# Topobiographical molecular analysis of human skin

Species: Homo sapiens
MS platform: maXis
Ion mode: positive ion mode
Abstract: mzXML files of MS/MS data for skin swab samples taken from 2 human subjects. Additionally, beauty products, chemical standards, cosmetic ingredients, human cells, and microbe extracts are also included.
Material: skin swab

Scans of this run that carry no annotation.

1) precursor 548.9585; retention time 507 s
|Peak m/z|Abund|
|---|---|
|542.893|0.15|
|542.390|0.26|
|541.416|0.07|
|540.915|0.21|
|540.415|0.73|
|539.913|1.00|
|298.740|0.14|
|269.720|0.15|
|243.175|0.08|
|233.175|0.08|
|231.194|0.12|
|173.153|0.32|
|117.091|0.08|
|115.112|0.14|

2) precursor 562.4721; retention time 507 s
|Peak m/z|Abund|
|---|---|
|560.863|0.51|
|560.369|0.41|
|559.892|0.56|
|559.855|0.38|
|559.389|1.00|
|558.897|0.96|
|554.430|0.88|
|553.929|0.96|
|540.416|0.53|
|453.207|0.41|
|385.803|0.40|
|327.756|0.40|
|233.173|0.40|
|174.068|0.38|

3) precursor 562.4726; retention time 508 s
|Peak m/z|Abund|
|---|---|
|560.397|0.44|
|559.890|0.60|
|559.392|0.72|
|558.898|0.28|
|555.433|0.45|
|554.428|0.86|
|553.928|1.00|
|550.887|0.43|
|539.911|0.37|
|231.196|0.34|
|214.160|0.36|
|173.155|0.54|
|117.092|0.27|
|115.108|0.30|

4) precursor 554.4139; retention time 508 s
|Peak m/z|Abund|
|---|---|
|552.913|0.08|
|552.408|0.24|
|551.908|0.72|
|551.406|1.00|
|550.906|0.59|
|543.393|0.16|
|542.893|0.24|
|542.390|0.20|
|272.197|0.10|
|243.176|0.11|
|231.194|0.07|
|214.156|0.10|
|173.153|0.17|
|115.112|0.11|

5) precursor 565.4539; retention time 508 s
|Peak m/z|Abund|
|---|---|
|563.948|0.10|
|563.445|0.71|
|562.945|1.00|
|562.443|0.75|
|562.373|0.16|
|561.869|0.10|
|554.933|0.14|
|554.432|0.21|
|553.930|0.29|
|341.771|0.09|
|289.238|0.09|
|231.194|0.10|
|173.154|0.17|
|115.109|0.08|

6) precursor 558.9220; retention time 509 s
|Peak m/z|Abund|
|---|---|
|554.427|0.29|
|553.926|1.00|
|551.882|0.23|
|551.380|0.21|
|550.876|1.00|
|550.375|0.88|
|539.911|0.21|
|338.225|0.20|
|309.204|0.44|
|291.222|0.22|
|280.179|0.23|
|251.161|0.20|
|173.153|0.59|
|115.112|0.60|

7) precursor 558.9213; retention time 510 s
|Peak m/z|Abund|
|---|---|
|555.391|0.22|
|554.431|0.42|
|553.930|0.87|
|551.884|0.25|
|551.373|0.45|
|550.879|0.96|
|550.376|1.00|
|405.327|0.22|
|347.284|0.21|
|309.203|0.34|
|289.239|0.22|
|251.165|0.28|
|231.193|0.27|
|173.153|0.82|

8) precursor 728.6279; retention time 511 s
|Peak m/z|Abund|
|---|---|
|726.548|0.30|
|725.500|0.21|
|712.564|0.33|
|711.558|1.00|
|668.273|0.21|
|416.942|0.21|
|337.101|0.24|
|302.215|0.25|
|280.183|0.20|
|214.131|0.19|
|207.129|0.23|
|204.817|0.20|
|177.111|0.24|
|133.085|0.22|

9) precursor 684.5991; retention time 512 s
|Peak m/z|Abund|
|---|---|
|682.521|0.35|
|680.997|0.29|
|668.542|0.30|
|667.532|1.00|
|638.489|0.26|
|553.884|0.41|
|553.392|0.35|
|361.733|0.27|
|353.227|0.23|
|277.925|0.24|
|224.870|0.23|
|217.150|0.24|
|175.127|0.24|
|101.062|0.29|

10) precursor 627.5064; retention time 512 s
|Peak m/z|Abund|
|---|---|
|624.937|0.25|
|619.458|0.28|
|618.957|1.00|
|587.422|0.21|
|570.845|0.22|
|553.382|0.28|
|469.313|0.22|
|320.245|0.23|
|294.205|0.21|
|195.152|0.24|
|157.122|0.51|
|141.110|0.19|
|117.092|0.25|
|115.073|0.20|

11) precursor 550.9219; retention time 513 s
|Peak m/z|Abund|
|---|---|
|548.929|0.88|
|548.427|1.00|
|543.394|0.09|
|542.893|0.22|
|542.391|0.47|
|540.916|0.19|
|540.416|0.63|
|539.914|0.80|
|298.741|0.08|
|269.718|0.10|
|231.195|0.12|
|173.154|0.31|
|117.091|0.08|
|115.112|0.17|

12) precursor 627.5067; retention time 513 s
|Peak m/z|Abund|
|---|---|
|625.941|0.31|
|625.446|0.30|
|624.933|0.48|
|624.532|0.28|
|622.444|0.29|
|621.955|0.31|
|619.954|0.42|
|619.459|0.77|
|618.954|1.00|
|553.385|0.36|
|540.330|0.25|
|235.163|0.29|
|157.120|0.28|
|117.091|0.38|

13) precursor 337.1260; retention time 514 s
|Peak m/z|Abund|
|---|---|
|335.176|1.00|
|291.884|0.56|
|233.195|0.56|
|141.019|0.68|
|107.964|0.38|

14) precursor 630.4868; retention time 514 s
|Peak m/z|Abund|
|---|---|
|628.979|0.16|
|628.480|0.40|
|627.974|0.76|
|627.472|1.00|
|626.789|0.07|
|621.926|0.09|
|621.445|0.08|
|620.448|0.09|
|619.968|0.08|
|619.457|0.11|
|618.957|0.19|
|262.208|0.17|
|233.171|0.08|
|157.121|0.24|

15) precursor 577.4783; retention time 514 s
|Peak m/z|Abund|
|---|---|
|571.897|0.23|
|571.409|0.26|
|569.931|0.38|
|569.431|0.89|
|568.933|1.00|
|429.281|0.21|
|298.741|0.21|
|291.218|0.16|
|270.220|0.16|
|269.718|0.27|
|243.183|0.22|
|233.172|0.17|
|173.156|0.27|
|115.112|0.28|

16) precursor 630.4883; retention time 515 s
|Peak m/z|Abund|
|---|---|
|628.987|0.23|
|628.474|0.75|
|627.977|1.00|
|627.473|0.97|
|627.412|0.13|
|625.406|0.12|
|621.951|0.16|
|619.460|0.15|
|618.969|0.25|
|553.384|0.15|
|371.245|0.11|
|262.207|0.16|
|233.175|0.14|
|157.123|0.32|

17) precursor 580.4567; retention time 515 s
|Peak m/z|Abund|
|---|---|
|578.944|0.31|
|578.448|0.57|
|577.947|1.00|
|577.448|0.78|
|571.414|0.17|
|570.434|0.13|
|569.932|0.17|
|569.436|0.45|
|568.934|0.40|
|539.907|0.15|
|298.736|0.17|
|269.721|0.15|
|233.174|0.20|
|173.156|0.24|

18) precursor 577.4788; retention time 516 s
|Peak m/z|Abund|
|---|---|
|571.914|0.14|
|571.409|0.22|
|569.934|0.28|
|569.438|0.48|
|568.933|1.00|
|539.915|0.17|
|327.760|0.13|
|298.740|0.12|
|289.233|0.11|
|272.198|0.11|
|269.716|0.17|
|231.194|0.14|
|173.153|0.52|
|115.112|0.19|

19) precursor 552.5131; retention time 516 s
|Peak m/z|Abund|
|---|---|
|550.906|0.19|
|543.403|0.20|
|542.897|0.20|
|536.461|0.61|
|535.459|1.00|
|372.237|0.18|
|272.199|0.36|
|243.176|0.43|
|231.195|0.55|
|214.156|0.97|
|185.135|0.62|
|175.134|0.23|
|173.154|0.77|
|115.111|0.41|

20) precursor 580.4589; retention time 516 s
|Peak m/z|Abund|
|---|---|
|578.956|0.19|
|578.451|0.35|
|577.952|1.00|
|577.451|0.66|
|571.913|0.12|
|571.415|0.19|
|569.938|0.15|
|569.438|0.40|
|568.934|0.55|
|269.718|0.11|
|231.195|0.12|
|173.155|0.25|
|117.093|0.11|
|115.113|0.16|

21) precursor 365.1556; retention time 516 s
|Peak m/z|Abund|
|---|---|
|363.319|0.95|
|226.948|1.00|
|129.984|0.85|

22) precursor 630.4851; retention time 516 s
|Peak m/z|Abund|
|---|---|
|628.970|0.23|
|628.482|0.38|
|627.975|1.00|
|627.474|0.67|
|627.395|0.22|
|621.445|0.24|
|619.961|0.31|
|618.958|0.47|
|464.853|0.16|
|320.255|0.18|
|319.740|0.17|
|290.717|0.15|
|216.165|0.19|
|157.120|0.32|

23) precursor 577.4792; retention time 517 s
|Peak m/z|Abund|
|---|---|
|571.916|0.13|
|571.412|0.24|
|569.938|0.17|
|569.437|0.58|
|568.935|1.00|
|405.316|0.11|
|327.758|0.08|
|298.743|0.12|
|272.197|0.09|
|269.719|0.31|
|231.196|0.14|
|173.153|0.33|
|117.091|0.14|
|115.111|0.26|

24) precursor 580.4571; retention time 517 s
|Peak m/z|Abund|
|---|---|
|578.951|0.25|
|578.447|0.42|
|577.949|0.93|
|577.449|1.00|
|571.917|0.16|
|571.411|0.24|
|569.939|0.18|
|569.434|0.63|
|568.937|0.53|
|233.174|0.14|
|231.197|0.14|
|214.158|0.09|
|173.153|0.34|
|117.091|0.09|

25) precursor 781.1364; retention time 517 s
|Peak m/z|Abund|
|---|---|
|778.727|0.23|
|778.540|0.23|
|776.724|0.23|
|773.871|0.23|
|650.811|0.28|
|289.235|0.27|
|233.171|0.32|
|231.192|0.32|
|175.134|0.31|
|174.137|0.24|
|173.152|0.51|
|118.097|0.29|
|117.093|0.32|
|115.113|1.00|

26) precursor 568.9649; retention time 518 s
|Peak m/z|Abund|
|---|---|
|356.787|0.19|
|328.264|0.17|
|327.762|0.21|
|298.740|0.58|
|289.236|0.22|
|269.718|0.50|
|243.178|0.22|
|241.198|0.20|
|233.174|0.37|
|231.197|0.71|
|175.132|0.28|
|173.153|1.00|
|117.091|0.25|
|115.111|0.53|

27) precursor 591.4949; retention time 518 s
|Peak m/z|Abund|
|---|---|
|589.879|0.92|
|588.903|0.78|
|588.415|0.84|
|588.116|0.56|
|583.451|1.00|
|582.946|0.90|
|580.403|0.82|
|579.913|0.70|
|571.918|0.52|
|329.789|0.52|
|299.718|0.54|
|204.934|0.52|
|173.156|0.94|
|107.093|0.48|

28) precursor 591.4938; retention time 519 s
|Peak m/z|Abund|
|---|---|
|589.404|0.37|
|588.913|0.85|
|588.416|0.48|
|587.910|0.39|
|583.454|1.00|
|582.952|0.85|
|579.884|0.35|
|579.407|0.26|
|568.939|0.26|
|231.196|0.38|
|175.131|0.44|
|174.158|0.29|
|173.153|0.65|
|115.111|0.32|

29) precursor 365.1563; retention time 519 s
|Peak m/z|Abund|
|---|---|
|348.249|0.44|
|243.103|0.33|
|223.100|0.42|
|192.942|1.00|
|151.096|0.42|

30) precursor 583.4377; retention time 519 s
|Peak m/z|Abund|
|---|---|
|581.429|0.23|
|580.929|0.81|
|580.427|1.00|
|579.926|0.67|
|572.415|0.13|
|571.912|0.27|
|571.412|0.13|
|371.239|0.06|
|272.197|0.07|
|243.176|0.12|
|231.194|0.07|
|214.154|0.13|
|173.153|0.09|
|115.112|0.07|

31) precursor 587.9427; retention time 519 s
|Peak m/z|Abund|
|---|---|
|584.408|0.41|
|583.953|0.25|
|583.452|0.39|
|582.946|1.00|
|580.895|0.33|
|580.403|0.49|
|579.900|0.46|
|579.399|0.76|
|569.932|0.25|
|569.445|0.30|
|233.171|0.26|
|231.193|0.36|
|175.129|0.29|
|173.152|0.61|

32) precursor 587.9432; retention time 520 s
|Peak m/z|Abund|
|---|---|
|583.454|0.21|
|582.946|1.00|
|581.406|0.19|
|580.898|0.18|
|580.400|0.33|
|579.899|0.41|
|579.400|0.89|
|568.938|0.17|
|347.280|0.18|
|309.209|0.20|
|251.166|0.24|
|231.198|0.36|
|173.152|0.33|
|115.110|0.23|

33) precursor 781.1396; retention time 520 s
|Peak m/z|Abund|
|---|---|
|778.313|0.24|
|774.543|0.25|
|582.900|0.30|
|582.405|0.28|
|482.366|0.23|
|298.738|0.24|
|289.235|0.29|
|234.178|0.27|
|233.176|0.48|
|231.195|0.43|
|175.133|0.22|
|174.153|0.39|
|173.154|0.91|
|117.091|1.00|

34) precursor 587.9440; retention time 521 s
|Peak m/z|Abund|
|---|---|
|584.412|0.51|
|583.960|0.22|
|583.449|0.52|
|582.951|0.68|
|580.395|0.36|
|579.908|0.28|
|579.396|1.00|
|568.931|0.20|
|338.224|0.30|
|309.204|0.27|
|233.171|0.27|
|231.194|0.49|
|173.152|0.72|
|115.113|0.38|

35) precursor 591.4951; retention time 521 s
|Peak m/z|Abund|
|---|---|
|589.415|0.41|
|588.915|0.63|
|588.414|1.00|
|587.915|0.52|
|583.452|0.71|
|582.950|0.83|
|580.397|0.21|
|571.908|0.16|
|569.443|0.12|
|568.934|0.19|
|405.323|0.13|
|231.194|0.22|
|173.152|0.64|
|115.112|0.24|

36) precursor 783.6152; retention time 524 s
|Peak m/z|Abund|
|---|---|
|782.097|0.28|
|781.597|0.45|
|781.098|0.94|
|780.594|1.00|
|772.583|0.05|
|582.400|0.05|
|387.267|0.05|
|290.229|0.04|
|233.174|0.05|
|175.135|0.05|
|174.155|0.04|
|173.152|0.14|
|117.090|0.09|
|115.111|0.10|

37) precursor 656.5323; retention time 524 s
|Peak m/z|Abund|
|---|---|
|654.477|0.44|
|653.885|0.53|
|648.485|0.72|
|647.984|0.51|
|616.912|0.35|
|583.913|0.45|
|583.396|0.37|
|582.907|0.92|
|582.403|1.00|
|540.422|0.35|
|233.170|0.59|
|175.134|0.36|
|157.121|0.83|
|115.075|0.68|

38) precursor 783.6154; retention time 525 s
|Peak m/z|Abund|
|---|---|
|782.096|0.40|
|781.599|0.52|
|781.096|1.00|
|780.593|0.84|
|774.557|0.04|
|773.078|0.04|
|299.241|0.04|
|233.176|0.05|
|231.195|0.06|
|176.141|0.04|
|174.159|0.05|
|173.153|0.12|
|117.090|0.12|
|115.111|0.12|

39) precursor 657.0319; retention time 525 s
|Peak m/z|Abund|
|---|---|
|654.465|0.24|
|653.957|0.30|
|653.470|0.27|
|650.959|0.24|
|648.987|0.27|
|648.483|0.47|
|647.981|1.00|
|582.401|0.40|
|564.378|0.21|
|215.162|0.22|
|157.121|0.60|
|117.091|0.26|
|115.073|0.24|
|94.075|0.23|

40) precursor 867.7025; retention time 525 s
|Peak m/z|Abund|
|---|---|
|582.402|0.61|
|369.790|0.34|
|316.753|0.30|
|291.213|0.30|
|235.172|0.31|
|233.176|0.39|
|231.193|0.60|
|213.198|0.28|
|203.173|0.30|
|175.128|0.69|
|174.165|0.31|
|173.152|1.00|
|117.093|0.45|
|115.111|0.52|

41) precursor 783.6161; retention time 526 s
|Peak m/z|Abund|
|---|---|
|782.097|0.31|
|781.598|0.68|
|781.097|1.00|
|780.594|0.91|
|772.588|0.04|
|387.271|0.03|
|371.243|0.04|
|369.257|0.04|
|328.256|0.04|
|233.175|0.05|
|231.194|0.05|
|173.155|0.13|
|117.091|0.12|
|115.111|0.12|

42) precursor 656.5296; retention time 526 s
|Peak m/z|Abund|
|---|---|
|654.974|0.71|
|654.624|0.45|
|654.462|0.49|
|653.958|0.55|
|648.980|0.45|
|648.480|1.00|
|647.990|0.72|
|582.917|0.56|
|582.403|0.62|
|348.753|0.35|
|273.210|0.38|
|175.132|0.38|
|157.121|0.93|
|117.090|0.50|

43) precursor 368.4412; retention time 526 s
|Peak m/z|Abund|
|---|---|
|366.141|1.00|
|314.288|0.17|
|252.869|0.18|
|214.961|0.18|
|155.139|0.17|
|116.974|0.18|

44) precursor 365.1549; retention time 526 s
|Peak m/z|Abund|
|---|---|
|363.139|0.58|
|244.094|0.73|
|171.013|0.81|
|162.095|1.00|
|107.969|0.73|

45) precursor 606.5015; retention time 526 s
|Peak m/z|Abund|
|---|---|
|601.428|0.24|
|600.428|0.34|
|599.459|0.32|
|598.958|0.35|
|598.462|1.00|
|597.955|0.92|
|568.937|0.34|
|369.268|0.34|
|269.715|0.24|
|231.191|0.45|
|177.114|0.24|
|175.134|0.37|
|117.092|0.24|
|115.111|0.31|

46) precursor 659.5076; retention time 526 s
|Peak m/z|Abund|
|---|---|
|657.998|0.43|
|657.495|0.42|
|657.436|0.10|
|656.995|1.00|
|656.493|0.69|
|650.477|0.10|
|648.981|0.11|
|648.478|0.12|
|647.972|0.21|
|590.447|0.09|
|203.159|0.09|
|161.114|0.09|
|157.123|0.13|
|117.094|0.10|

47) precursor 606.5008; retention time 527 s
|Peak m/z|Abund|
|---|---|
|604.456|0.14|
|600.939|0.22|
|600.436|0.32|
|599.470|0.13|
|598.961|0.48|
|598.459|0.67|
|597.955|1.00|
|569.933|0.13|
|298.739|0.15|
|270.217|0.12|
|269.720|0.19|
|231.194|0.19|
|173.151|0.38|
|115.109|0.30|

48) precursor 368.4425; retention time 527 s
|Peak m/z|Abund|
|---|---|
|366.139|1.00|
|363.206|0.17|
|357.402|0.20|
|237.257|0.17|
|223.088|0.20|
|215.061|0.17|
|107.981|0.17|

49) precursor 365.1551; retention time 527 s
|Peak m/z|Abund|
|---|---|
|279.904|0.53|
|243.099|1.00|
|238.827|0.56|
|197.970|0.53|
|158.963|0.81|
|135.117|0.56|

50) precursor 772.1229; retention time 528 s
|Peak m/z|Abund|
|---|---|
|769.680|0.24|
|540.412|0.21|
|336.773|0.22|
|328.754|0.21|
|327.762|0.54|
|269.720|0.37|
|233.174|0.32|
|231.194|0.53|
|175.138|0.29|
|174.157|0.44|
|173.156|1.00|
|155.142|0.21|
|117.089|0.57|
|115.112|0.33|

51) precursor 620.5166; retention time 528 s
|Peak m/z|Abund|
|---|---|
|618.509|0.35|
|617.781|0.32|
|617.436|1.00|
|612.997|0.31|
|612.482|0.35|
|608.919|0.29|
|473.859|0.32|
|365.114|0.39|
|356.782|0.30|
|289.231|0.27|
|173.151|0.44|
|143.069|0.27|
|121.041|0.27|
|107.087|0.27|

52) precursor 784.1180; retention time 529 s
|Peak m/z|Abund|
|---|---|
|782.587|0.09|
|782.096|0.22|
|781.598|0.49|
|781.097|1.00|
|780.593|0.56|
|773.067|0.04|
|772.576|0.04|
|233.174|0.07|
|231.196|0.08|
|174.155|0.04|
|173.153|0.12|
|117.091|0.08|
|116.115|0.04|
|115.112|0.11|

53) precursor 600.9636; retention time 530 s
|Peak m/z|Abund|
|---|---|
|599.458|0.21|
|598.955|0.42|
|598.458|1.00|
|597.956|0.99|
|298.741|0.17|
|272.198|0.18|
|269.720|0.43|
|243.179|0.22|
|231.194|0.44|
|214.154|0.17|
|175.129|0.32|
|173.152|0.64|
|117.091|0.31|
|115.111|0.44|

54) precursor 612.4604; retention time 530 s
|Peak m/z|Abund|
|---|---|
|610.449|0.34|
|609.949|0.60|
|609.448|1.00|
|608.946|0.68|
|601.941|0.05|
|601.432|0.09|
|600.935|0.10|
|600.433|0.09|
|272.199|0.05|
|243.178|0.04|
|214.155|0.06|
|173.154|0.08|
|117.092|0.04|
|115.112|0.07|

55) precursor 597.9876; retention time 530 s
|Peak m/z|Abund|
|---|---|
|356.780|0.22|
|347.280|0.18|
|327.761|0.36|
|298.739|0.51|
|289.238|0.21|
|270.218|0.21|
|269.718|0.83|
|241.196|0.17|
|233.175|0.36|
|231.197|0.60|
|175.134|0.21|
|173.154|1.00|
|117.090|0.34|
|115.112|0.58|

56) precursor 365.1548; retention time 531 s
|Peak m/z|Abund|
|---|---|
|320.924|1.00|
|251.130|0.79|
|243.100|0.96|
|238.898|0.83|
|162.019|0.96|
|158.956|0.83|

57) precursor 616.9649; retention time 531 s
|Peak m/z|Abund|
|---|---|
|613.928|0.31|
|613.429|0.40|
|612.979|0.29|
|612.473|0.35|
|611.972|0.67|
|609.422|0.25|
|608.922|1.00|
|608.417|0.49|
|365.149|0.43|
|289.234|0.27|
|231.192|0.29|
|173.154|0.44|
|117.092|0.38|
|115.110|0.46|

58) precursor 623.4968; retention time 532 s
|Peak m/z|Abund|
|---|---|
|621.987|0.15|
|621.489|0.48|
|620.988|1.00|
|620.913|0.04|
|620.485|0.67|
|620.415|0.08|
|619.911|0.03|
|612.976|0.05|
|611.966|0.08|
|600.432|0.04|
|597.955|0.04|
|231.195|0.04|
|117.092|0.03|
|115.112|0.05|

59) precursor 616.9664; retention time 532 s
|Peak m/z|Abund|
|---|---|
|613.968|0.25|
|613.434|0.98|
|612.477|0.68|
|611.970|1.00|
|608.922|0.60|
|608.418|0.82|
|597.951|0.39|
|347.281|0.28|
|309.206|0.25|
|289.242|0.35|
|233.173|0.37|
|231.195|0.28|
|173.152|0.52|
|115.110|0.52|

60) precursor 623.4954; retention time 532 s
|Peak m/z|Abund|
|---|---|
|621.990|0.18|
|621.486|0.48|
|620.986|1.00|
|620.484|0.86|
|620.420|0.05|
|619.914|0.07|
|612.977|0.05|
|612.470|0.08|
|611.974|0.08|
|598.459|0.05|
|231.194|0.05|
|173.154|0.08|
|117.092|0.05|
|115.111|0.04|
